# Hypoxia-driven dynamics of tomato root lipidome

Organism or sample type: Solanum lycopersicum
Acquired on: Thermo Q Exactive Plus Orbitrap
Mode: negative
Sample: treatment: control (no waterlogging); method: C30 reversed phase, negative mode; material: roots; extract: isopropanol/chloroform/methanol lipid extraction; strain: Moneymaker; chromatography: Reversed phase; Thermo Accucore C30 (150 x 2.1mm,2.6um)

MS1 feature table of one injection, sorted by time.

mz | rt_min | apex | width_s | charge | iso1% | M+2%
599.5408 | 23.33 | 7.2e4 | 14 | 1 | 52 | -
118.9351 | 23.33 | 6.2e4 | 28 | - | - | -
134.8934 | 23.34 | 2.9e5 | 28 | - | - | -
113.0232 | 23.34 | 2.1e5 | 2 | - | - | -
190.8875 | 23.34 | 8.2e4 | 17 | - | - | -
665.5790 | 23.34 | 8.1e4 | 11 | 1 | 34 | -
259.9006 | 23.35 | 6.8e4 | 11 | - | - | -
219.8781 | 23.36 | 1.8e5 | 17 | - | - | -
112.9461 | 23.36 | 1.6e5 | 4 | - | - | -
200.8582 | 23.36 | 1.1e5 | 11 | - | - | -
127.0386 | 23.36 | 5.8e4 | 5 | - | - | -
156.9799 | 23.37 | 4.2e5 | 29 | 1 | 4 | 24
222.8777 | 23.37 | 3.0e5 | 13 | - | - | -
142.9278 | 23.37 | 2.9e5 | 14 | - | - | -
258.9007 | 23.37 | 2.9e5 | 12 | - | - | -
113.9248 | 23.37 | 2.8e5 | 8 | - | - | -
189.9203 | 23.37 | 2.6e5 | 28 | - | - | -
220.8769 | 23.37 | 2.2e5 | 13 | - | - | -
160.9727 | 23.37 | 2.1e5 | 30 | - | - | -
101.9323 | 23.37 | 1.7e5 | 28 | - | - | -
117.9177 | 23.37 | 1.7e5 | 28 | - | - | -
271.0160 | 23.37 | 1.2e5 | 11 | - | - | -
224.8798 | 23.37 | 1.1e5 | 17 | - | - | -
162.8923 | 23.37 | 9.4e4 | 13 | - | - | -
210.9158 | 23.37 | 9.1e4 | 12 | - | - | -
334.8547 | 23.37 | 7.7e4 | 11 | - | - | -
134.9205 | 23.37 | 7.5e4 | 14 | - | - | -
117.9273 | 23.37 | 4.5e5 | 28 | - | - | -
133.9223 | 23.37 | 2.3e5 | 8 | 1 | 11 | -
160.9173 | 23.37 | 2.0e5 | 17 | - | - | -
216.8790 | 23.37 | 1.8e5 | 15 | - | - | -
213.9101 | 23.37 | 1.5e5 | 14 | - | - | -
131.9143 | 23.37 | 1.3e5 | 28 | - | - | -
221.8783 | 23.37 | 1.3e5 | 11 | - | - | -
145.9300 | 23.37 | 1.1e5 | 28 | - | - | -
294.9502 | 23.37 | 8.0e4 | 10 | 1 | 15 | -
290.8657 | 23.37 | 7.1e4 | 12 | - | - | -
160.8915 | 23.37 | 6.6e4 | 15 | - | - | -
156.8937 | 23.37 | 5.8e4 | 12 | - | - | -
187.8880 | 23.37 | 5.7e4 | 12 | - | - | -
